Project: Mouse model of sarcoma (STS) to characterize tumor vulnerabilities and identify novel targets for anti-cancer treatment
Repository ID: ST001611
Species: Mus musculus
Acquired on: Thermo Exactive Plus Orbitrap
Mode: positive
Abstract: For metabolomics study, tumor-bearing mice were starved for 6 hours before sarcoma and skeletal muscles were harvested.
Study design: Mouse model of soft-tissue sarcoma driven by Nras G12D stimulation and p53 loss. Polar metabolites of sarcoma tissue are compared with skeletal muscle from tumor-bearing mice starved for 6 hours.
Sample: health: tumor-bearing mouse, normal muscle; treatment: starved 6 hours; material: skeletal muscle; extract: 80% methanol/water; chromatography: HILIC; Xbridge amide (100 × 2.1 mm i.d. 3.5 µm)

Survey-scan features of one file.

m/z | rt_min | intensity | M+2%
536.244 | 1.74 | 3.8e4 | -
365.305 | 1.74 | 3.7e4 | -
384.254 | 1.76 | 4.5e5 | -
509.288 | 1.76 | 3.7e5 | -
768.538 | 1.76 | 3.7e5 | -
511.304 | 1.76 | 3.0e5 | -
430.202 | 1.76 | 2.9e5 | -
237.112 | 1.76 | 2.6e5 | -
279.159 | 1.76 | 2.6e5 | -
134.097 | 1.76 | 2.3e5 | -
452.322 | 1.76 | 2.3e5 | -
149.060 | 1.76 | 2.2e5 | -
241.174 | 1.76 | 2.2e5 | -
375.243 | 1.76 | 1.5e5 | -
493.293 | 1.76 | 1.4e5 | -
430.244 | 1.76 | 1.3e5 | -
310.181 | 1.76 | 1.2e5 | -
491.278 | 1.76 | 1.2e5 | -
324.160 | 1.76 | 1.2e5 | -
223.064 | 1.76 | 1.1e5 | -
308.129 | 1.76 | 1.1e5 | -
313.144 | 1.76 | 1.1e5 | -
495.309 | 1.76 | 1.0e5 | -
358.311 | 1.76 | 9.9e4 | -
313.237 | 1.76 | 9.9e4 | -
298.181 | 1.76 | 9.4e4 | -
253.138 | 1.76 | 9.1e4 | -
286.980 | 1.76 | 9.0e4 | -
257.058 | 1.76 | 8.7e4 | -
267.186 | 1.76 | 7.9e4 | -
294.207 | 1.76 | 7.7e4 | -
195.138 | 1.76 | 7.5e4 | -
773.493 | 1.76 | 7.4e4 | -
575.504 | 1.76 | 7.2e4 | -
260.077 | 1.76 | 6.8e4 | -
764.544 | 1.76 | 6.7e4 | -
221.118 | 1.76 | 6.7e4 | -
223.950 | 1.76 | 6.6e4 | -
330.264 | 1.76 | 6.6e4 | -
311.258 | 1.76 | 5.6e4 | -
98.320 | 1.76 | 5.4e4 | -
145.101 | 1.76 | 5.3e4 | -
333.955 | 1.76 | 4.9e4 | -
244.133 | 1.78 | 4.8e5 | -
405.290 | 1.78 | 4.8e5 | -
167.994 | 1.78 | 4.8e5 | -
369.170 | 1.78 | 4.7e5 | -
218.067 | 1.78 | 4.7e5 | -
414.216 | 1.78 | 4.1e5 | -
270.186 | 1.78 | 3.6e5 | -
722.501 | 1.78 | 3.0e5 | -
295.181 | 1.78 | 2.4e5 | -
790.380 | 1.78 | 2.4e5 | -
489.228 | 1.78 | 2.2e5 | -
354.285 | 1.78 | 2.2e5 | -
147.065 | 1.78 | 2.1e5 | -
328.249 | 1.78 | 1.9e5 | -
213.091 | 1.78 | 1.5e5 | -
513.320 | 1.78 | 1.5e5 | -
506.255 | 1.78 | 1.4e5 | -
312.233 | 1.78 | 1.4e5 | -
359.988 | 1.78 | 1.3e5 | -
335.212 | 1.78 | 1.3e5 | -
251.981 | 1.78 | 1.3e5 | -
733.421 | 1.78 | 1.2e5 | -
163.076 | 1.78 | 1.1e5 | -
135.117 | 1.78 | 9.8e4 | -
218.154 | 1.78 | 8.9e4 | -
360.978 | 1.78 | 7.6e4 | -
199.076 | 1.78 | 7.3e4 | -
327.009 | 1.78 | 7.3e4 | -
265.107 | 1.78 | 7.1e4 | -
475.281 | 1.78 | 6.5e4 | -
349.227 | 1.78 | 6.5e4 | -
250.180 | 1.78 | 6.3e4 | -
148.025 | 1.78 | 6.2e4 | -
253.979 | 1.78 | 5.9e4 | -
127.039 | 1.78 | 5.3e4 | -
460.270 | 1.78 | 4.7e4 | -
315.012 | 1.78 | 4.7e4 | -
455.218 | 1.78 | 4.7e4 | -
449.349 | 1.78 | 4.4e4 | -
91.054 | 1.80 | 5.1e5 | -
409.162 | 1.80 | 4.9e5 | -
202.123 | 1.80 | 4.9e5 | -
203.122 | 1.80 | 4.5e5 | -
220.046 | 1.80 | 4.2e5 | -
281.102 | 1.80 | 4.1e5 | -
233.111 | 1.80 | 4.0e5 | -
294.243 | 1.80 | 3.9e5 | -
93.070 | 1.80 | 3.2e5 | -
286.238 | 1.80 | 3.1e5 | -
425.136 | 1.80 | 3.1e5 | -
138.092 | 1.80 | 2.7e5 | -
336.232 | 1.80 | 2.5e5 | -
340.285 | 1.80 | 2.3e5 | -
312.254 | 1.80 | 1.9e5 | -
207.095 | 1.80 | 1.9e5 | -
249.113 | 1.80 | 1.8e5 | -
384.243 | 1.80 | 1.8e5 | -
118.065 | 1.80 | 1.7e5 | -
352.264 | 1.80 | 1.6e5 | -
261.222 | 1.80 | 1.6e5 | -
358.980 | 1.80 | 1.6e5 | -
132.081 | 1.80 | 1.6e5 | -
399.228 | 1.80 | 1.4e5 | -
258.207 | 1.80 | 1.4e5 | -
353.269 | 1.80 | 1.3e5 | -
158.154 | 1.80 | 1.3e5 | -
270.243 | 1.80 | 1.3e5 | -
343.332 | 1.80 | 1.3e5 | -
706.469 | 1.80 | 1.3e5 | -
611.369 | 1.80 | 1.3e5 | -
214.159 | 1.80 | 1.2e5 | -
276.232 | 1.80 | 1.2e5 | -
328.155 | 1.80 | 1.2e5 | -
314.248 | 1.80 | 1.1e5 | -
224.020 | 1.80 | 1.1e5 | -
292.227 | 1.80 | 1.1e5 | -
429.290 | 1.80 | 1.0e5 | -
445.322 | 1.80 | 1.0e5 | -
200.118 | 1.80 | 1.0e5 | -
341.316 | 1.80 | 9.9e4 | -
310.238 | 1.80 | 9.8e4 | -
200.201 | 1.80 | 9.6e4 | -
297.083 | 1.80 | 9.4e4 | -
103.054 | 1.80 | 9.3e4 | -
342.243 | 1.80 | 9.2e4 | -
485.289 | 1.80 | 9.2e4 | -
247.178 | 1.80 | 9.1e4 | -
480.338 | 1.80 | 9.0e4 | -
131.086 | 1.80 | 8.4e4 | -
118.069 | 1.80 | 8.4e4 | -
377.224 | 1.80 | 8.4e4 | -
144.081 | 1.80 | 8.4e4 | -
264.196 | 1.80 | 8.0e4 | -
376.322 | 1.80 | 8.0e4 | -
104.107 | 1.80 | 7.8e4 | -
240.196 | 1.80 | 7.6e4 | -
292.264 | 1.80 | 7.3e4 | -
435.168 | 1.80 | 7.2e4 | -
717.390 | 1.80 | 7.1e4 | -
474.249 | 1.80 | 7.0e4 | -
90.017 | 1.80 | 7.0e4 | -
336.120 | 1.80 | 6.8e4 | -
212.201 | 1.80 | 6.7e4 | -
186.186 | 1.80 | 6.5e4 | -
261.197 | 1.80 | 6.5e4 | -
96.794 | 1.80 | 6.5e4 | -
94.065 | 1.80 | 6.4e4 | -
482.231 | 1.80 | 6.4e4 | -
179.143 | 1.80 | 6.3e4 | -
175.112 | 1.80 | 6.0e4 | -
159.117 | 1.80 | 5.9e4 | -
110.060 | 1.80 | 5.9e4 | -
185.115 | 1.80 | 5.8e4 | -
192.139 | 1.80 | 5.7e4 | -
349.264 | 1.80 | 5.7e4 | -
466.235 | 1.80 | 5.6e4 | -
336.207 | 1.80 | 5.5e4 | -
74.071 | 1.80 | 5.4e4 | -
163.148 | 1.80 | 5.4e4 | -
226.217 | 1.80 | 5.3e4 | -
137.060 | 1.80 | 5.3e4 | -
185.133 | 1.80 | 5.3e4 | -
149.133 | 1.80 | 5.1e4 | -
107.086 | 1.80 | 4.8e4 | -
237.137 | 1.80 | 4.7e4 | -
285.204 | 1.80 | 4.6e4 | -
216.139 | 1.80 | 4.3e4 | -
254.248 | 1.82 | 3.2e5 | -
272.259 | 1.82 | 3.2e5 | -
228.232 | 1.82 | 3.0e5 | -
654.333 | 1.82 | 2.7e5 | -
455.172 | 1.82 | 2.6e5 | -
345.233 | 1.82 | 2.4e5 | -
208.134 | 1.82 | 2.3e5 | -
324.290 | 1.82 | 2.1e5 | -
166.112 | 1.82 | 2.0e5 | -
502.374 | 1.82 | 2.0e5 | -
458.348 | 1.82 | 2.0e5 | -
173.111 | 1.82 | 1.8e5 | -
420.311 | 1.82 | 1.8e5 | -
426.301 | 1.82 | 1.7e5 | -
300.993 | 1.82 | 1.6e5 | -
201.117 | 1.82 | 1.6e5 | -
95.086 | 1.82 | 1.5e5 | -
546.401 | 1.82 | 1.5e5 | -
342.300 | 1.82 | 1.4e5 | -
245.227 | 1.82 | 1.3e5 | -
200.144 | 1.82 | 1.2e5 | -
414.321 | 1.82 | 1.2e5 | -
252.232 | 1.82 | 1.2e5 | -
379.284 | 1.82 | 1.2e5 | -
339.232 | 1.82 | 1.2e5 | -
637.306 | 1.82 | 1.1e5 | -
403.284 | 1.82 | 1.0e5 | -
291.186 | 1.82 | 1.0e5 | -
242.212 | 1.82 | 1.0e5 | -
364.285 | 1.82 | 9.5e4 | -
177.128 | 1.82 | 9.3e4 | -
314.269 | 1.82 | 9.2e4 | -
86.006 | 1.82 | 9.1e4 | -
186.128 | 1.82 | 9.1e4 | -
354.243 | 1.82 | 9.0e4 | -
198.186 | 1.82 | 9.0e4 | -
166.614 | 1.82 | 8.4e4 | -
198.128 | 1.82 | 8.3e4 | -
204.139 | 1.82 | 8.3e4 | -
304.181 | 1.82 | 8.3e4 | -
172.170 | 1.82 | 8.1e4 | -
184.170 | 1.82 | 8.0e4 | -
239.031 | 1.82 | 7.0e4 | -
359.212 | 1.82 | 6.9e4 | -
193.159 | 1.82 | 6.5e4 | -
123.117 | 1.82 | 6.4e4 | -
226.194 | 1.82 | 6.4e4 | -
319.181 | 1.82 | 6.0e4 | -
275.201 | 1.82 | 5.9e4 | -
307.264 | 1.82 | 5.8e4 | -
175.125 | 1.82 | 5.8e4 | -
147.095 | 1.82 | 5.8e4 | -
290.212 | 1.82 | 5.5e4 | -
135.081 | 1.82 | 5.2e4 | -
133.101 | 1.82 | 4.9e4 | -
193.123 | 1.82 | 4.8e4 | -
123.081 | 1.82 | 4.6e4 | -
211.170 | 1.82 | 4.3e4 | -
361.227 | 1.82 | 4.2e4 | -
223.170 | 1.82 | 4.1e4 | -
79.054 | 1.82 | 3.9e4 | -
228.196 | 1.84 | 4.5e5 | -
130.032 | 1.84 | 3.8e5 | -
306.243 | 1.84 | 3.7e5 | -
387.280 | 1.84 | 3.5e5 | -
155.155 | 1.84 | 1.7e5 | -
355.217 | 1.84 | 1.6e5 | -
178.112 | 1.84 | 1.4e5 | -
446.316 | 1.84 | 1.2e5 | -
220.145 | 1.84 | 1.2e5 | -
363.280 | 1.84 | 1.1e5 | -
211.123 | 1.84 | 9.8e4 | -
81.070 | 1.84 | 7.4e4 | -
156.138 | 1.84 | 6.8e4 | -
209.105 | 1.84 | 5.9e4 | -
157.101 | 1.84 | 5.7e4 | -
170.154 | 1.84 | 5.7e4 | -
237.149 | 1.84 | 5.3e4 | -
161.133 | 1.84 | 5.1e4 | -
175.090 | 1.86 | 4.2e5 | -
193.131 | 1.86 | 3.6e5 | -
215.096 | 1.86 | 2.5e5 | -
158.097 | 1.86 | 2.4e5 | -
214.180 | 1.86 | 2.2e5 | -
89.071 | 1.86 | 2.1e5 | -
172.147 | 1.86 | 2.0e5 | -
109.101 | 1.86 | 1.5e5 | -
282.073 | 1.86 | 1.3e5 | -
300.701 | 1.86 | 1.2e5 | -
200.165 | 1.86 | 1.1e5 | -
217.101 | 1.86 | 1.1e5 | -
590.427 | 1.86 | 8.3e4 | -
163.133 | 1.86 | 7.6e4 | -
186.149 | 1.86 | 7.2e4 | -
216.175 | 1.86 | 4.9e4 | -
155.107 | 1.86 | 3.9e4 | -
286.181 | 1.88 | 8.4e4 | -
235.142 | 1.88 | 7.6e4 | -
324.084 | 1.88 | 6.4e4 | -
361.274 | 1.90 | 3.3e5 | -
533.326 | 1.90 | 2.9e5 | -
599.391 | 1.90 | 2.2e5 | -
526.315 | 1.90 | 1.9e5 | -
621.303 | 1.90 | 1.7e5 | -
583.325 | 1.90 | 1.5e5 | -
396.311 | 1.90 | 1.4e5 | -
480.279 | 1.90 | 1.3e5 | -
524.299 | 1.90 | 1.1e5 | -
498.289 | 1.90 | 8.8e4 | -
372.311 | 1.90 | 7.8e4 | -
187.144 | 1.90 | 7.7e4 | -
623.349 | 1.90 | 7.7e4 | -
226.180 | 1.92 | 4.8e5 | -
364.191 | 1.92 | 2.3e5 | -
244.191 | 1.92 | 2.3e5 | -
370.295 | 1.92 | 1.8e5 | -
434.781 | 1.92 | 1.4e5 | -
180.102 | 1.92 | 1.3e5 | -
516.300 | 1.92 | 1.2e5 | -
355.284 | 1.92 | 1.1e5 | -
344.280 | 1.92 | 1.1e5 | -
368.280 | 1.92 | 1.0e5 | -
343.296 | 1.92 | 9.0e4 | -
302.918 | 1.92 | 8.3e4 | -
212.165 | 1.92 | 8.0e4 | -
347.222 | 1.92 | 7.8e4 | -
332.947 | 1.92 | 7.7e4 | -
323.107 | 1.92 | 7.6e4 | -
251.186 | 1.92 | 7.3e4 | -
294.280 | 1.92 | 7.2e4 | -
224.038 | 1.92 | 6.9e4 | -
359.249 | 1.92 | 6.1e4 | -
386.276 | 1.92 | 5.8e4 | -
302.246 | 1.92 | 5.4e4 | -
211.133 | 1.92 | 5.4e4 | -
246.170 | 1.92 | 5.2e4 | -
183.102 | 1.92 | 4.4e4 | -
227.128 | 1.92 | 4.4e4 | -
137.096 | 1.92 | 3.1e4 | -
504.338 | 1.94 | 3.6e5 | -
82.537 | 1.94 | 1.6e5 | -
115.958 | 1.94 | 1.6e5 | -
222.059 | 1.94 | 1.5e5 | -
82.014 | 1.94 | 1.4e5 | -
233.092 | 1.94 | 1.4e5 | -
172.133 | 1.94 | 1.3e5 | -
316.249 | 1.94 | 1.1e5 | -
274.275 | 1.94 | 1.1e5 | -
128.107 | 1.94 | 8.9e4 | -
131.118 | 1.94 | 8.4e4 | -
119.064 | 1.94 | 7.4e4 | -
267.181 | 1.94 | 7.4e4 | -
97.991 | 1.94 | 6.8e4 | -
314.218 | 1.94 | 6.4e4 | -
176.071 | 1.94 | 6.2e4 | -
201.112 | 1.94 | 5.9e4 | -
432.279 | 1.94 | 5.7e4 | -
216.064 | 1.94 | 5.5e4 | -
236.150 | 1.94 | 5.4e4 | -
198.149 | 1.94 | 4.8e4 | -
166.087 | 1.94 | 4.6e4 | -
373.265 | 1.94 | 4.2e4 | -
476.307 | 1.94 | 4.1e4 | -
325.223 | 1.94 | 4.1e4 | -
245.138 | 1.94 | 4.1e4 | -
161.075 | 1.94 | 4.0e4 | -
424.342 | 1.94 | 3.9e4 | -
318.280 | 1.94 | 3.5e4 | -
155.975 | 1.94 | 3.4e4 | -
230.175 | 1.94 | 3.4e4 | -
158.013 | 1.96 | 4.4e5 | -
143.118 | 1.96 | 3.5e5 | -
143.036 | 1.96 | 2.0e5 | -
125.025 | 1.96 | 1.9e5 | -
195.062 | 1.96 | 1.7e5 | -
76.039 | 1.96 | 1.7e5 | -
181.029 | 1.96 | 1.5e5 | -
222.113 | 1.96 | 1.5e5 | -
325.322 | 1.96 | 1.4e5 | -
101.008 | 1.96 | 1.3e5 | -
382.311 | 1.96 | 1.2e5 | -
82.998 | 1.96 | 1.1e5 | -
123.040 | 1.96 | 9.4e4 | -
239.140 | 1.96 | 9.2e4 | -
160.046 | 1.96 | 7.9e4 | -
198.053 | 1.96 | 7.6e4 | -
143.004 | 1.96 | 7.0e4 | -
100.024 | 1.96 | 6.5e4 | -
328.234 | 1.96 | 6.5e4 | -
226.084 | 1.96 | 6.3e4 | -
329.005 | 1.96 | 6.0e4 | -
136.025 | 1.96 | 5.6e4 | -
111.067 | 1.96 | 5.3e4 | -
172.097 | 1.96 | 4.3e4 | -
284.207 | 1.96 | 4.1e4 | -
183.062 | 1.96 | 4.0e4 | -
371.363 | 1.96 | 3.9e4 | -
94.045 | 1.96 | 3.9e4 | -
191.082 | 1.96 | 3.7e4 | -
358.244 | 1.96 | 3.4e4 | -
163.039 | 1.98 | 2.9e5 | -
116.986 | 1.98 | 2.2e5 | -
154.035 | 1.98 | 1.0e5 | -
152.047 | 1.98 | 1.0e5 | -
172.046 | 1.98 | 8.9e4 | -
125.071 | 1.98 | 7.8e4 | -
101.977 | 1.98 | 6.5e4 | -
102.968 | 1.98 | 5.2e4 | -
257.107 | 1.98 | 4.7e4 | -
119.019 | 1.98 | 4.7e4 | -
130.159 | 1.98 | 4.5e4 | -
288.217 | 1.98 | 4.3e4 | -
112.051 | 1.98 | 3.6e4 | -
101.950 | 1.98 | 3.5e4 | -
190.012 | 1.98 | 2.9e4 | -
136.062 | 2.00 | 3.2e5 | -
124.087 | 2.00 | 2.1e5 | -
345.348 | 2.00 | 1.5e5 | -
105.034 | 2.00 | 1.4e5 | -
180.066 | 2.00 | 1.2e5 | -
188.023 | 2.00 | 7.7e4 | -
170.013 | 2.00 | 6.1e4 | -
151.123 | 2.00 | 6.1e4 | -
122.081 | 2.00 | 5.9e4 | -
211.039 | 2.00 | 5.0e4 | -
207.062 | 2.00 | 3.4e4 | -
238.100 | 2.00 | 3.3e4 | -
398.306 | 2.02 | 3.8e5 | -
304.262 | 2.02 | 3.7e5 | -
322.273 | 2.02 | 2.4e5 | -
